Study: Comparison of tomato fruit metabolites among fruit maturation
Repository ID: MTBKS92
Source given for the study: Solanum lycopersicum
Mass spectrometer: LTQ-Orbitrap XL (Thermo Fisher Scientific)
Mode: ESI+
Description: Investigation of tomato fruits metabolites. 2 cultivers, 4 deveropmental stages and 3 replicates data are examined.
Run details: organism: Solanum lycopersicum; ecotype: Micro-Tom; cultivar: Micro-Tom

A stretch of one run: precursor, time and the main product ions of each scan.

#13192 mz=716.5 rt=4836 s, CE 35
peaks = {
    575.1: 100
}

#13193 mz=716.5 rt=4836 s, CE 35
peaks = {
    576.1: 100,
    575.3: 16
}

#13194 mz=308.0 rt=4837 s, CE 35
peaks = {
    265.7: 100,
    279.8: 28,
    305.8: 24
}

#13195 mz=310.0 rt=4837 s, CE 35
peaks = {
    289.2: 100,
    299.3: 50,
    267.8: 46,
    292.1: 36,
    245.8: 29,
    286.1: 16
}

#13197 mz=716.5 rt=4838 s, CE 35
peaks = {
    575.0: 100
}

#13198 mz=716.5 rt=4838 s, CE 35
peaks = {
    576.0: 100
}

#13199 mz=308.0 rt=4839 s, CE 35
peaks = {
    279.8: 100,
    290.7: 31,
    266.3: 11,
    289.9: 8
}

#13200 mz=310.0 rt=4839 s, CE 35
peaks = {
    291.8: 100,
    221.9: 50,
    282.8: 40,
    299.0: 39,
    292.8: 17,
    262.9: 6
}

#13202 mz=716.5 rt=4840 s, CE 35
peaks = {
    575.0: 100
}

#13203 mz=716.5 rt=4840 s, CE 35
peaks = {
    576.0: 100
}

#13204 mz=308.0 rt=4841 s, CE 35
peaks = {
    289.0: 100
}

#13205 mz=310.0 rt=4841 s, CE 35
peaks = {
    274.2: 100,
    291.9: 58,
    264.0: 42,
    293.1: 23,
    251.0: 22,
    307.8: 22
}

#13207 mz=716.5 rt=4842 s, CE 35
peaks = {
    575.0: 100
}

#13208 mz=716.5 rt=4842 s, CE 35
peaks = {
    575.9: 100,
    716.9: 4
}

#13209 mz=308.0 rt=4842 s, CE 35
peaks = {
    307.5: 100
}

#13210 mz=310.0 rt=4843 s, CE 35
peaks = {
    288.9: 100,
    290.7: 31,
    251.3: 26,
    282.9: 13
}

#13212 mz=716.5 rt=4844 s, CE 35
peaks = {
    575.0: 100
}

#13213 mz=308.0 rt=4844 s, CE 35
peaks = {
    279.7: 100,
    265.8: 91,
    290.8: 46,
    289.8: 24
}

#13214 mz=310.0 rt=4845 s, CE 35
peaks = {
    291.8: 100,
    267.3: 59,
    300.8: 46,
    237.0: 43,
    269.9: 29,
    283.7: 21,
    196.0: 18
}

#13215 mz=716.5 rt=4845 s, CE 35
peaks = {
    576.1: 100,
    575.4: 23
}

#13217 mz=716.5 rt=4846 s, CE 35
peaks = {
    575.0: 100
}

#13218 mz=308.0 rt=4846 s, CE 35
peaks = {
    265.7: 100,
    288.0: 58,
    296.8: 48,
    233.9: 27,
    267.0: 26
}

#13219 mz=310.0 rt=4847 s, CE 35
peaks = {
    289.0: 100,
    282.8: 45
}

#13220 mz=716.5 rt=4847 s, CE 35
peaks = {
    576.1: 100,
    575.2: 12
}

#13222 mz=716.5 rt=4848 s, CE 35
peaks = {
    575.0: 100,
    502.8: 3
}

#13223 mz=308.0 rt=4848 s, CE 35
peaks = {
    244.0: 100,
    291.1: 89,
    254.9: 21
}

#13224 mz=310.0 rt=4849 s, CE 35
peaks = {
    281.9: 100,
    282.7: 100,
    279.7: 25,
    274.0: 11
}

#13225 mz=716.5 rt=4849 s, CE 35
peaks = {
    576.0: 100
}

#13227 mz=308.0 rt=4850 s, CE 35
peaks = {
    290.7: 100,
    158.9: 6
}

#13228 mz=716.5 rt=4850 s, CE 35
peaks = {
    575.0: 100,
    503.0: 4
}

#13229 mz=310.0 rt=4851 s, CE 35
peaks = {
    301.0: 100
}

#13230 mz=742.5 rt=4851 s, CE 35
peaks = {
    601.0: 100
}

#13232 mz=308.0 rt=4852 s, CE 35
peaks = {
    287.9: 100,
    266.8: 91,
    290.0: 60,
    290.9: 40
}

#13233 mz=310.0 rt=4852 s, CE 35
peaks = {
    306.9: 100,
    291.7: 73,
    279.2: 66,
    292.3: 54,
    267.9: 46
}

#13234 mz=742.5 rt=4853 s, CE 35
peaks = {
    601.0: 100
}

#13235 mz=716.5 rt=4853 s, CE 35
peaks = {
    575.0: 100,
    503.0: 5,
    698.7: 4
}

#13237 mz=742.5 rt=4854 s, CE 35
peaks = {
    601.0: 100
}

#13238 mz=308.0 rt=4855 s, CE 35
peaks = {
    290.0: 100,
    250.0: 55
}

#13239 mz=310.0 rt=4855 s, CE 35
peaks = {
    306.9: 100,
    293.0: 78,
    251.9: 44,
    248.0: 25
}

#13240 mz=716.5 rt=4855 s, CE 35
peaks = {
    575.0: 100,
    502.8: 7,
    698.5: 5
}

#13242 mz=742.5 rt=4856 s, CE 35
peaks = {
    601.0: 100
}

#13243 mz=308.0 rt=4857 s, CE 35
peaks = {
    307.6: 100,
    290.8: 1,
    290.0: 1,
    279.7: 1
}

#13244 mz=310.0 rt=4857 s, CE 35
peaks = {
    291.8: 100,
    281.7: 90,
    267.8: 75,
    287.0: 43
}

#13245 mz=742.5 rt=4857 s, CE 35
peaks = {
    602.0: 100
}

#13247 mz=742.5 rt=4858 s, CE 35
peaks = {
    601.0: 100
}

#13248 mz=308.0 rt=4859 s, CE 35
peaks = {
    279.8: 100
}

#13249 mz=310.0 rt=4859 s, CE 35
peaks = {
    292.8: 100,
    300.3: 74,
    289.1: 49,
    228.1: 45,
    294.8: 28
}

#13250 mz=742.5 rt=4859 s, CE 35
peaks = {
    602.0: 100
}

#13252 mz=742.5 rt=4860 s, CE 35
peaks = {
    601.0: 100
}

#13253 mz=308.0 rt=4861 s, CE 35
peaks = {
    290.9: 100,
    280.7: 67,
    287.8: 41,
    278.8: 37
}

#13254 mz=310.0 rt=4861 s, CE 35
peaks = {
    267.9: 100,
    300.2: 22,
    282.7: 11
}

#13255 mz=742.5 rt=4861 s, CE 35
peaks = {
    602.0: 100
}

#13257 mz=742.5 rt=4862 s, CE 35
peaks = {
    601.1: 100
}

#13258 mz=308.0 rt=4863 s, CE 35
peaks = {
    280.1: 100,
    265.8: 87,
    270.9: 50
}

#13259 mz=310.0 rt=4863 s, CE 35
peaks = {
    288.9: 100,
    291.7: 46,
    274.0: 7
}

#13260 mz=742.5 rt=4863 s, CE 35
peaks = {
    602.0: 100
}

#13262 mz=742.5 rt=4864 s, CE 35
peaks = {
    601.0: 100
}

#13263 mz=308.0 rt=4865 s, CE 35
peaks = {
    265.3: 100,
    279.9: 56,
    289.9: 16,
    290.8: 15,
    194.8: 5
}

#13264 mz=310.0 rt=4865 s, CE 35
peaks = {
    251.9: 100,
    292.0: 62
}

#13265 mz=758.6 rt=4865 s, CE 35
peaks = {
    573.1: 100,
    502.0: 57
}

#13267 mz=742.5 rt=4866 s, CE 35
peaks = {
    601.1: 100
}

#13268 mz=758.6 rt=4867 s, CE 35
peaks = {
    573.1: 100,
    502.0: 76
}

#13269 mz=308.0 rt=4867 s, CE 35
peaks = {
    288.2: 100
}

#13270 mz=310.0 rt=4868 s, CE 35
peaks = {
    273.9: 100,
    297.3: 91,
    281.9: 72,
    291.7: 47,
    284.0: 39,
    290.0: 37,
    265.1: 26
}

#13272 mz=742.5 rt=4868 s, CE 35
peaks = {
    601.1: 100
}

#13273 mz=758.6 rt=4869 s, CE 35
peaks = {
    501.8: 100
}

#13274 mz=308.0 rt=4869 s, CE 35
peaks = {
    272.3: 100,
    290.0: 32
}

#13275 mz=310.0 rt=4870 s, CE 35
peaks = {
    281.7: 100,
    208.0: 61,
    289.9: 22,
    210.0: 20,
    150.9: 16,
    249.8: 15
}

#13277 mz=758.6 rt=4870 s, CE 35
peaks = {
    758.0: 100
}

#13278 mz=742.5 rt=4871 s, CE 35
peaks = {
    601.0: 100
}

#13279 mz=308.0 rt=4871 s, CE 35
peaks = {
    289.7: 100
}

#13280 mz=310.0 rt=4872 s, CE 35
peaks = {
    267.9: 100,
    267.2: 82,
    282.0: 26
}

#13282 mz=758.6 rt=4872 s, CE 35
peaks = {
    757.9: 100,
    759.0: 2
}

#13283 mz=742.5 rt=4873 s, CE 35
peaks = {
    601.0: 100
}

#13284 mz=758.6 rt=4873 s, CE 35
peaks = {
    758.5: 100,
    712.9: 1,
    741.0: 1,
    576.2: 1,
    501.9: 1,
    220.7: 1,
    742.9: 1,
    497.0: 1,
    574.1: 1,
    520.2: 1
}

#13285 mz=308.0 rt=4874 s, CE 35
peaks = {
    279.7: 100,
    289.7: 35,
    272.2: 23,
    265.8: 19
}

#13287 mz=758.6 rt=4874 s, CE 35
peaks = {
    502.0: 100
}

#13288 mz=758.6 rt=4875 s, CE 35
peaks = {
    758.3: 100,
    502.3: 3
}

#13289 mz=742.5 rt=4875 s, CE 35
peaks = {
    601.0: 100,
    602.0: 3
}

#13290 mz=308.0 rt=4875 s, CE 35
peaks = {
    298.8: 100,
    286.3: 57,
    279.7: 39,
    266.3: 34,
    267.8: 19
}

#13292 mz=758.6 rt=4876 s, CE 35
peaks = {
    495.9: 100
}

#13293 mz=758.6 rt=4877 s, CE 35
peaks = {
    758.2: 100,
    503.0: 6,
    496.9: 3,
    502.0: 3,
    547.0: 2,
    479.2: 1,
    430.7: 1,
    573.2: 1,
    478.2: 1,
    739.0: 1
}

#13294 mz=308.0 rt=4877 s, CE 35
peaks = {
    279.9: 100,
    287.2: 57,
    280.7: 41,
    290.7: 28,
    290.0: 24,
    266.8: 23
}

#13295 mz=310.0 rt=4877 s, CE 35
peaks = {
    267.7: 100,
    288.8: 67,
    281.9: 26,
    308.0: 21
}

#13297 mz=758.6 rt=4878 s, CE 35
peaks = {
    502.1: 100,
    496.0: 93
}

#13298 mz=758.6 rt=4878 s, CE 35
peaks = {
    758.3: 100,
    502.7: 3,
    497.1: 2,
    495.9: 2,
    699.0: 1,
    723.7: 1,
    574.1: 1,
    649.3: 1,
    502.0: 1,
    520.4: 1
}

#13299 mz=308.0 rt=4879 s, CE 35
peaks = {
    280.2: 100,
    290.8: 57,
    265.8: 24
}

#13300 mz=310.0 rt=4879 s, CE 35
peaks = {
    267.7: 100,
    282.8: 46,
    281.8: 45,
    291.9: 40,
    170.8: 10
}

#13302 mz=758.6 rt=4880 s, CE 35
peaks = {
    495.8: 100
}

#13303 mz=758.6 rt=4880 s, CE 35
peaks = {
    758.5: 100,
    496.3: 3,
    501.9: 1,
    497.2: 1,
    713.8: 1
}

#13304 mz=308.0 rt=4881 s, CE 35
peaks = {
    290.4: 100,
    287.3: 99,
    281.3: 35
}

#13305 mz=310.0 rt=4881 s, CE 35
peaks = {
    268.8: 100,
    265.7: 43,
    299.8: 34,
    291.9: 21
}

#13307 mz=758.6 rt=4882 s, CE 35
peaks = {
    502.0: 100
}

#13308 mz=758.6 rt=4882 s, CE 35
peaks = {
    758.9: 100,
    502.9: 1
}

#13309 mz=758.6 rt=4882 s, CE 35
peaks = {
    546.8: 100,
    742.5: 60,
    743.1: 41,
    504.0: 11,
    575.0: 10,
    497.0: 8,
    502.3: 7,
    396.5: 7,
    477.9: 7,
    714.3: 6
}

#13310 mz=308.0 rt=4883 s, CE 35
peaks = {
    307.6: 100
}

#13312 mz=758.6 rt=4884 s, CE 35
peaks = {
    759.0: 100,
    502.1: 40
}

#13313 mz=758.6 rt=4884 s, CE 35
peaks = {
    758.9: 100
}

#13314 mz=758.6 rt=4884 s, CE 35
peaks = {
    546.8: 100,
    742.7: 41,
    503.0: 8,
    575.2: 7,
    504.2: 5,
    714.0: 5,
    670.7: 4,
    242.4: 4,
    745.1: 4,
    497.8: 4
}

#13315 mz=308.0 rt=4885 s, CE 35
peaks = {
    291.1: 100,
    297.0: 47,
    289.8: 39
}

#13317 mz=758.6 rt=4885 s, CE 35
peaks = {
    502.1: 100
}

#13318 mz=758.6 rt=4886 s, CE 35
peaks = {
    759.0: 100
}

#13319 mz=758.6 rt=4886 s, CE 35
peaks = {
    547.0: 100,
    742.8: 79,
    503.2: 14,
    497.9: 7,
    397.0: 6,
    673.6: 5,
    477.8: 5,
    714.3: 5,
    548.0: 4,
    282.8: 4
}

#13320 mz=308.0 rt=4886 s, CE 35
peaks = {
    299.0: 100,
    203.9: 30
}

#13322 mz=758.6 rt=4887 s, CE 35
peaks = {
    758.0: 100,
    758.9: 2
}

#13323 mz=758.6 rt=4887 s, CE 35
peaks = {
    758.3: 100,
    497.0: 3,
    502.0: 3
}

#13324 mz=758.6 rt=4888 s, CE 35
peaks = {
    546.8: 100,
    742.8: 94,
    502.7: 25,
    266.8: 13,
    724.8: 12,
    496.8: 12,
    503.8: 10,
    724.0: 9,
    713.1: 8,
    676.3: 8
}

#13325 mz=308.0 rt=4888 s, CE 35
peaks = {
    279.7: 100,
    280.8: 25,
    290.9: 11,
    261.9: 10,
    289.9: 9
}

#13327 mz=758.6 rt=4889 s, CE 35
peaks = {
    501.9: 100
}

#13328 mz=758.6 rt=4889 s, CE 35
peaks = {
    759.0: 100,
    758.3: 14
}

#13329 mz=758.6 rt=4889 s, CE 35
peaks = {
    546.8: 100,
    742.7: 64,
    503.2: 10,
    503.9: 8,
    713.9: 7,
    502.5: 7,
    750.5: 6,
    572.3: 6,
    386.8: 6,
    547.9: 5
}

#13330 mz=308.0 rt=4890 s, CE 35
peaks = {
    288.0: 100,
    298.3: 83,
    290.8: 59,
    266.9: 42,
    250.0: 20,
    306.0: 15
}

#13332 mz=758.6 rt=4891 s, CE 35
peaks = {
    758.0: 100,
    759.0: 1
}

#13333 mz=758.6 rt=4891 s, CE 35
peaks = {
    758.4: 100,
    502.0: 4
}

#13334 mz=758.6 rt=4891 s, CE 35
peaks = {
    742.8: 100,
    546.8: 88,
    503.4: 9,
    504.2: 9,
    496.0: 9,
    548.0: 7,
    282.7: 7,
    692.7: 6,
    370.7: 5,
    536.7: 5
}

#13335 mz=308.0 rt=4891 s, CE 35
peaks = {
    279.8: 100,
    265.8: 66,
    291.0: 32
}

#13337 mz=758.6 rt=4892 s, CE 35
peaks = {
    758.0: 100,
    759.0: 2
}

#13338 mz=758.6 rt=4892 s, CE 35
peaks = {
    759.0: 100
}
